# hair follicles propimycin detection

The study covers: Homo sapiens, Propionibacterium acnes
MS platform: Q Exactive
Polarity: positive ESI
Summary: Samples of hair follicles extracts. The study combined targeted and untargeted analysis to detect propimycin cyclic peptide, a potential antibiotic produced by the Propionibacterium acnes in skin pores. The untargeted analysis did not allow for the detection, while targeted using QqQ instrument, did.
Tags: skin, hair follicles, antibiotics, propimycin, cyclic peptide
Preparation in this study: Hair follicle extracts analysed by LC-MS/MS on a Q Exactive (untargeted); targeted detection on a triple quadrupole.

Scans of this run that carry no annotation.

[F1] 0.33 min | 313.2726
major: 81.070	83.086	85.101	95.086	97.101	109.101	121.102	123.118	135.119	137.134	205.198. minor: 83.050	86.105	97.065	103.076	107.086	111.118	119.086	125.097	149.134	223.207	257.249.

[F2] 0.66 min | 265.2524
major: 81.070	83.086	85.101	93.070	95.086	97.101	107.086	109.101	111.117	121.101	123.117	135.117	149.133	237.909	247.242. minor: 97.066	111.082	133.103	147.119	163.150	231.215	249.189.

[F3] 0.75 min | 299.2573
major: 81.071	83.087	85.102	89.061	93.071	95.087	97.066	97.102	107.087	109.103	111.118	121.103	123.119	133.088	135.119	147.119	149.135	191.183	245.227	257.252	263.241	283.180.

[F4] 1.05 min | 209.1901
major: 79.054	81.070	83.049	83.086	85.101	86.096	93.070	95.086	97.065	97.101	107.085	109.101	111.118	121.101	123.117	135.117	149.132	191.179	209.193. minor: 111.081	192.105	192.184.

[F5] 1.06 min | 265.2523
major: 79.055	81.070	83.086	85.101	93.070	95.085	97.065	97.101	107.087	109.101	111.117	121.101	123.117	133.103	135.117	137.134	149.133	237.908	247.242. minor: 163.150	248.247	249.189.

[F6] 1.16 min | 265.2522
major: 81.070	83.086	85.101	93.071	95.086	97.101	107.087	109.101	111.118	121.103	123.118	135.117	149.132	231.214	247.242. minor: 79.055	133.103	137.134	147.119	151.150	237.912	248.248.

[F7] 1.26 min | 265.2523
major: 81.070	83.086	85.101	93.070	95.086	97.101	107.085	109.101	111.117	121.101	123.117	135.117	149.133	247.241. minor: 79.055	97.066	111.082	133.103	137.134	163.150	231.214	249.224.

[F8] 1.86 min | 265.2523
major: 81.070	83.086	93.070	95.085	97.101	107.085	109.101	111.118	121.101	123.118	133.103	135.118	149.132	237.912	247.242. minor: 85.065	85.102	97.065	111.081	119.087	137.134	231.213.

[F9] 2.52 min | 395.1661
major: 351.134	395.165. minor: 92.087	97.102	108.959	150.178	207.057	219.058	233.001	243.146	263.084	307.111	369.103.

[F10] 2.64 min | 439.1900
major: 439.193. minor: 131.054	140.069	207.053	351.138	395.165.

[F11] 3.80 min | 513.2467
major: 89.061	215.128	233.115	303.120	304.124. minor: 102.069	133.088	177.114	234.122	259.156	479.290.

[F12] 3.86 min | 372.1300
major: 172.943	190.953	195.959	213.969	303.078	326.094. minor: 154.932	208.964	304.086	327.103.

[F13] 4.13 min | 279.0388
major: 219.174	279.039. minor: 81.070	93.070	95.085	107.085	133.065	135.080	149.023.

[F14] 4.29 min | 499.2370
major: 261.109	262.113. minor: 85.028	97.029	127.039	145.050.

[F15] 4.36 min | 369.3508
major: 81.070	83.086	84.082	95.086	105.070	107.087	109.101	121.102	123.117	124.087	133.102	135.117	143.096	147.117	149.134	161.132	175.148	202.110	216.126	324.326. minor: 189.166	215.182.

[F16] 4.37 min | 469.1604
major: 83.050	183.044	245.001	331.136	395.109	451.175	453.187	469.162. minor: 82.990	117.011	135.022	159.022	165.033	175.017	199.039	201.054	215.086	229.004	371.203	389.213	433.399	452.176.

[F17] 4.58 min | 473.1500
major: 409.175	410.178	473.146. minor: 247.179.

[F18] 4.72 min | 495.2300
major: 126.053	184.073	240.233	259.169	262.214	307.271	365.278	366.286	367.077	381.243	423.135	449.230	450.234	479.204. minor: 119.087	203.048	228.018	308.279	382.251	399.258	421.243	427.254.

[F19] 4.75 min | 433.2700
major: 119.086	126.053	240.232	262.215	307.271	365.277	366.281. minor: 84.082	123.118	202.108	263.221	308.280	365.236.

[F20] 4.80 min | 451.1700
major: 451.173. minor: 83.086	89.060	109.102	121.102	135.117	140.069	175.017	237.224	243.162	331.136	395.105.

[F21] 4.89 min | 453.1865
major: 411.191	453.189. minor: 95.086	293.132	303.124	313.274	319.115	409.800	412.194	413.204	413.271.

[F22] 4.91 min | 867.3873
major: 437.194	438.197	453.188	454.190. minor: 202.110	439.211.

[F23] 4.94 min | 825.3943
major: 184.073	437.193	438.197. minor: 411.190	439.200.

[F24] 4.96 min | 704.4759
major: 272.258	290.268	291.272. minor: 254.248	273.262	437.194.

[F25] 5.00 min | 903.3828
major: 489.178	490.181. minor: 283.010	437.193	457.152.

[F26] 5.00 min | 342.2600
major: 85.029	240.232	342.264. minor: 86.032	107.049	149.060	163.112	241.235	267.122	268.126	283.190.

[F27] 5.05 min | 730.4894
major: 119.086	250.253	280.263	281.267	298.273	316.284. minor: 81.070	95.085	135.080	197.190	214.217	251.256	262.253	278.247	299.277	317.288	437.193	506.384.

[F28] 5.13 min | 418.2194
major: 119.086	120.089	121.092. minor: 135.080	136.084	286.102.

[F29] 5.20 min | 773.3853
major: 175.015	331.130	332.133	387.193. minor: 83.049	101.060	184.073	231.078	275.067	388.197.

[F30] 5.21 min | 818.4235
major: 119.085	135.080	415.211. minor: 107.085	120.089	129.054	281.138	331.130	387.193	416.214.

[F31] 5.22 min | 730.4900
major: 280.263	298.273	316.284	317.288. minor: 81.070	95.086	119.085	281.266	299.277	316.250.

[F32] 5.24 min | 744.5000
major: 119.086	264.268	294.278	295.282	312.289	330.300. minor: 81.070	95.086	97.101	135.080	228.232	274.252	276.268	292.263	313.292	331.303	447.347	506.384.

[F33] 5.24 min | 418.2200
major: 119.085	120.089	121.092. minor: 135.080.

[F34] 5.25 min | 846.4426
major: 119.085	135.080	415.211. minor: 107.085	120.089	129.054	281.138	416.215.

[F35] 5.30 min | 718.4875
major: 256.263	304.284	305.287. minor: 122.081.

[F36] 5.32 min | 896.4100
major: 331.130	377.091	387.193	433.154	465.180	466.183. minor: 83.049	117.010	119.086	135.080	175.015	181.026	321.028	332.134	369.182	388.197	409.117	434.157.

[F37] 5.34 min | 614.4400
major: 119.086	200.237	201.241. minor: 85.101	120.089	135.080	199.169	415.211.

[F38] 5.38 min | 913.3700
major: 143.002	161.012	185.012	453.158	471.169	499.164	500.167. minor: 98.975	116.986	203.023	251.059	259.068	265.075	269.070	277.074	295.084	337.096	365.090	454.161	472.173	489.182	501.171.

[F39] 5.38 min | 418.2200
major: 119.086	120.089	121.092. minor: 91.054	135.080.

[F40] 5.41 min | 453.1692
major: 82.989	83.049	159.021	166.039	183.042	201.052	215.083	229.002	453.167. minor: 101.061	117.010	119.070	119.087	135.021	153.031	165.031	233.079	271.146	313.273	371.199	379.104	389.209.

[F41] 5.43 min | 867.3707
major: 437.193	453.167	454.170. minor: 119.086	438.197	455.168.

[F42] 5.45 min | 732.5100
major: 282.279	300.289	318.300	319.303. minor: 283.282	301.292	318.248	318.266	437.193.

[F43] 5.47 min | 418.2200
major: 119.086	120.089	121.092. minor: 91.054	135.080	136.084.

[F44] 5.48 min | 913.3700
major: 251.059	337.096	365.091	453.158	471.169	499.164	500.167. minor: 98.976	143.003	161.012	173.012	185.012	203.026	235.065	265.075	269.069	277.074	293.070	307.085	319.085	454.162	472.173.

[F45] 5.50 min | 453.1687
major: 166.039	210.185	227.212	233.075	453.167. minor: 89.060	95.087	119.087	144.028	153.033	175.046	183.044	209.205	211.189	226.184	228.219	229.005	300.116.

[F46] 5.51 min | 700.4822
major: 268.263	269.266. minor: 119.087	238.253	250.253	268.237	286.274.

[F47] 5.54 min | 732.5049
major: 282.279	300.289	318.300	319.303. minor: 283.282	301.292.

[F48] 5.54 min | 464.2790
major: 125.096	215.128	271.190	464.279. minor: 83.086	97.101	107.086	189.112	194.096	216.131	220.112	272.193	331.130.

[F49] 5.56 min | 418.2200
major: 119.086	120.089	121.092. minor: 133.065	135.080.

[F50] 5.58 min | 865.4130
major: 437.193	451.209	452.213. minor: 438.197	451.151	453.177.

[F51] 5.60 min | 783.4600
major: 369.261	437.193	438.197. minor: 303.120	367.246	368.256	370.270	439.199.

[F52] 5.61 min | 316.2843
major: 75.064	81.070	83.086	85.101	86.060	88.076	95.086	97.101	106.086	109.101	130.086	252.268	256.263	268.263	270.279	280.263	282.279	286.273	298.273	300.289. minor: 250.253	269.266.

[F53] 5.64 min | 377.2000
major: 297.239	298.243. minor: 185.154.

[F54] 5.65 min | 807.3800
major: 297.239	331.215	393.161	411.172	437.193	438.197. minor: 243.166	261.173	287.189	303.120	313.204	332.219	393.206	394.172	412.176	439.199	673.292	674.295.

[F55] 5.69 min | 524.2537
major: 331.130	377.091	387.193	395.102	433.154	451.164	452.167. minor: 83.049	117.010	165.031	175.015	231.078	275.067	321.028	332.133	339.039	378.094	388.196	396.105	434.157.

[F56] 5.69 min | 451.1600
major: 83.049	117.010	165.031	175.015	275.067	331.130	332.133	377.091	387.193	395.102	433.154	451.163. minor: 135.020	147.020	181.026	231.078	321.029	339.039	378.094	388.196	396.105	434.158.

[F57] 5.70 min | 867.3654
major: 373.204	453.166	454.170. minor: 347.187	374.207	437.193	438.206	452.213	455.176.

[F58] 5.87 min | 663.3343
major: 543.386	663.336. minor: 85.101	89.059	133.086	142.939	177.112	239.087	265.101	309.126	383.141	439.203	495.266	499.357	544.390	545.389	551.328	583.374	607.388.

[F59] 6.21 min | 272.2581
major: 81.070	83.086	85.101	90.055	95.086	97.101	109.101	123.117	215.164	217.195	244.263	245.267	254.248. minor: 96.089	110.105	111.117	121.101	135.117	137.133	161.132	207.211	235.206.

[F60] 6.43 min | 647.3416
major: 647.341. minor: 89.060	133.086	142.939	151.034	195.060	239.086	265.102	527.392	528.395	529.395	567.382	568.387.

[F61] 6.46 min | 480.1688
major: 112.028	439.141	440.145. minor: 85.101	95.086	149.012	164.985	217.128	223.049	223.127	322.226	328.226	328.728	375.183	457.151	480.168.

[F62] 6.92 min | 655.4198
major: 259.169	260.172. minor: 203.106.

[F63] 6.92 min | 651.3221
major: 107.049	163.112	219.174	595.258	596.262	651.322. minor: 147.080	147.117	164.115	203.143	220.178	321.027	351.040	377.091	447.346	483.134	539.196	540.199	597.265.
